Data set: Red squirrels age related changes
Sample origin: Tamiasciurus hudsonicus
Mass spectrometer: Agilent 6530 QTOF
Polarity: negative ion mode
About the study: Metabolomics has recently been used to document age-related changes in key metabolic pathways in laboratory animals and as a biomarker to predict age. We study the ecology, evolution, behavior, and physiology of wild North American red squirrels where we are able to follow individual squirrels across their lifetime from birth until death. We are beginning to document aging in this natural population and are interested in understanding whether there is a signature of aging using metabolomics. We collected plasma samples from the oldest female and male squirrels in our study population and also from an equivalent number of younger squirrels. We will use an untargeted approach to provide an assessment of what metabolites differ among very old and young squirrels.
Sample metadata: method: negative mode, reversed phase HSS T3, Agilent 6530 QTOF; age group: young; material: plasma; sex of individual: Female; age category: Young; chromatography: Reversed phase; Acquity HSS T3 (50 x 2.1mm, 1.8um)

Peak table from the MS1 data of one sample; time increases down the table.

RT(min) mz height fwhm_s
10.94 271.050 3.1e3 7
10.94 435.133 2.5e3 5
10.94 515.286 1.9e3 5
10.95 276.994 3.2e3 6
11.01 201.113 2.0e3 6
11.03 525.234 2.0e3 7
11.03 149.060 7.6e3 5
11.03 217.048 2.6e3 5
11.03 279.017 1.7e3 4
11.07 511.254 1.8e3 5
11.10 231.123 7.8e3 5
11.11 245.139 4.4e3 5
11.12 140.986 3.3e3 557
11.13 485.166 8.3e3 5
11.20 232.060 2.0e3 49
11.22 134.866 2.1e3 258
11.23 271.118 1.9e3 7
11.23 427.161 1.6e3 5
11.28 171.102 1.0e4 8
11.28 263.094 1.6e3 8
11.31 509.240 6.6e3 5
11.33 413.171 1.0e4 6
11.33 423.202 7.2e3 5
11.35 665.284 2.1e3 5
11.40 331.084 2.6e3 7
11.44 387.168 1.9e3 11
11.48 415.189 1.6e3 6
11.48 529.265 2.0e3 6
11.53 523.218 1.7e3 7
11.54 485.167 6.3e3 5
11.54 719.370 3.0e3 4
11.54 541.229 2.3e3 6
11.56 177.055 5.0e3 5
11.57 265.106 1.9e3 6
11.61 593.225 2.7e3 7
11.62 201.113 5.3e3 11
11.63 235.025 5.3e3 21
11.63 525.234 9.0e3 6
11.64 591.211 2.0e3 9
11.65 840.296 2.5e3 6
11.67 407.207 1.7e3 5
11.69 527.250 5.0e3 6
11.69 413.144 2.1e3 4
11.70 413.148 1.7e3 7
11.70 204.132 1.6e3 5
11.71 265.105 1.7e3 6
11.72 243.124 1.1e4 5
11.73 203.128 1.1e4 6
11.73 232.059 1.7e3 50
11.73 157.087 1.7e3 5
11.75 359.171 1.1e4 5
11.75 577.226 2.6e3 5
11.76 179.055 1.6e3 128
11.76 803.336 1.6e3 5
11.78 507.223 2.8e3 5
11.78 405.211 1.6e3 8
11.80 273.171 1.6e3 4
11.81 341.125 2.7e3 17
11.81 273.168 1.6e3 7
11.84 199.097 7.1e3 7
11.88 401.147 4.1e3 6
11.90 217.060 1.9e3 5
11.91 227.091 4.1e3 6
11.93 229.108 7.3e3 5
11.94 243.123 5.2e3 10
11.98 245.139 5.2e3 6
11.98 593.227 6.8e3 7
11.99 763.397 3.6e3 4
12.00 273.171 9.1e3 5
12.00 265.852 1.6e3 18
12.02 279.067 3.0e3 8
12.04 511.053 3.5e3 5
12.05 373.151 3.7e3 5
12.05 207.051 2.0e3 20
12.06 199.097 3.7e3 6
12.06 457.112 2.6e3 5
12.06 190.928 1.9e3 141
12.07 405.177 1.8e3 6
12.10 347.151 4.9e3 5
12.12 461.185 3.9e3 7
12.12 526.238 1.9e3 9
12.14 155.071 5.4e3 6
12.22 175.021 1.6e3 20
12.23 157.199 1.9e3 9
12.24 225.074 4.5e3 5
12.24 273.171 3.4e3 5
12.27 427.166 2.0e3 4
12.28 595.237 4.8e3 5
12.28 585.208 1.8e3 5
12.28 215.043 2.1e3 10
12.29 225.108 5.6e3 5
12.29 253.071 4.6e3 6
12.31 221.079 4.1e3 5
12.32 345.158 2.1e3 6
12.33 155.107 1.9e3 6
12.36 233.067 2.0e3 31
12.38 509.239 6.5e3 6
12.39 341.124 3.5e3 10
12.40 807.424 4.7e3 4
12.42 336.149 2.2e3 8
12.44 445.193 3.8e3 12
12.44 171.102 3.6e3 6
12.44 214.144 2.3e3 5
12.46 527.250 8.5e3 6
12.50 499.255 2.2e3 5
12.52 513.270 5.3e3 5
12.53 242.945 1.6e3 61
12.53 417.195 7.8e3 10
12.54 241.108 6.2e3 6
12.56 132.867 2.1e3 369
12.57 203.128 2.2e3 5
12.59 418.199 2.0e3 10
12.60 427.164 2.8e3 6
12.61 523.220 1.7e3 5
12.62 171.102 6.4e3 5
12.62 413.145 3.8e3 6
12.63 509.239 4.4e3 6
12.65 207.051 1.7e3 80
12.67 513.269 2.4e3 5
12.68 201.112 4.7e3 6
12.68 541.265 6.5e3 6
12.69 751.254 1.1e4 12
12.72 752.757 2.1e3 12
12.76 527.250 6.7e3 5
12.76 373.151 4.4e3 5
12.77 575.212 2.1e3 5
12.77 265.851 1.8e3 75
12.78 359.172 5.7e3 6
12.79 851.449 4.8e3 5
12.81 333.091 3.8e3 5
12.81 297.115 2.5e3 5
12.86 511.254 9.2e3 4
12.86 229.144 1.6e3 6
12.89 386.174 2.5e3 15
12.90 359.172 3.2e3 6
12.90 387.177 1.9e3 14
12.93 385.170 1.0e4 11
12.93 509.239 7.7e3 5
12.94 345.156 6.3e3 6
12.94 225.070 1.9e3 7
12.94 157.086 1.1e4 6
12.97 201.114 6.0e3 6
12.97 200.129 5.4e3 5
12.97 171.103 2.6e3 5
12.99 173.118 8.2e3 5
12.99 211.097 2.7e3 5
13.01 273.170 3.7e3 5
13.08 441.160 2.2e3 13
13.09 423.202 4.4e3 5
13.09 413.174 4.0e3 6
13.09 214.109 2.1e3 5
13.14 895.475 3.8e3 5
13.14 575.212 1.6e3 5
13.14 331.150 3.2e3 3
13.14 439.144 1.8e3 11
13.15 530.277 2.2e3 8
13.16 527.249 1.9e3 9
13.16 175.022 1.6e3 36
13.17 445.207 6.9e3 6
13.17 223.094 5.8e3 5
13.17 453.174 3.3e3 7
13.18 409.133 5.0e3 15
13.18 443.150 1.6e3 4
13.20 537.234 9.7e3 5
13.20 415.178 2.2e3 13
13.26 319.139 2.0e3 9
13.28 200.129 1.1e4 5
13.28 227.090 9.1e3 6
13.29 217.061 4.5e3 5
13.29 341.193 2.1e3 3
13.29 113.096 1.8e3 6
13.33 213.113 4.1e3 5
13.35 263.095 1.7e3 14
13.36 511.255 2.3e3 9
13.37 513.270 1.6e3 6
13.39 130.948 1.7e3 25
13.39 134.866 2.1e3 26
13.39 361.189 2.0e3 5
13.41 499.290 2.0e3 4
13.43 385.172 2.1e3 15
13.44 179.055 1.7e3 60
13.44 231.159 1.6e3 6
13.45 939.502 3.9e3 4
13.46 190.931 1.9e3 26
13.48 207.932 1.6e3 33
13.49 399.193 2.1e3 6
13.49 202.109 1.8e3 5
13.49 203.128 5.1e3 6
13.49 409.220 1.7e3 6
13.52 271.154 1.8e3 3
13.53 223.098 1.7e3 8
13.54 271.155 1.9e3 6
13.55 401.209 1.0e4 6
13.55 523.219 2.4e3 6
13.58 530.279 4.5e3 8
13.58 313.120 2.3e3 5
13.59 229.144 5.7e3 5
13.59 422.183 2.4e3 5
13.59 273.170 2.8e3 6
13.62 443.175 2.4e3 10
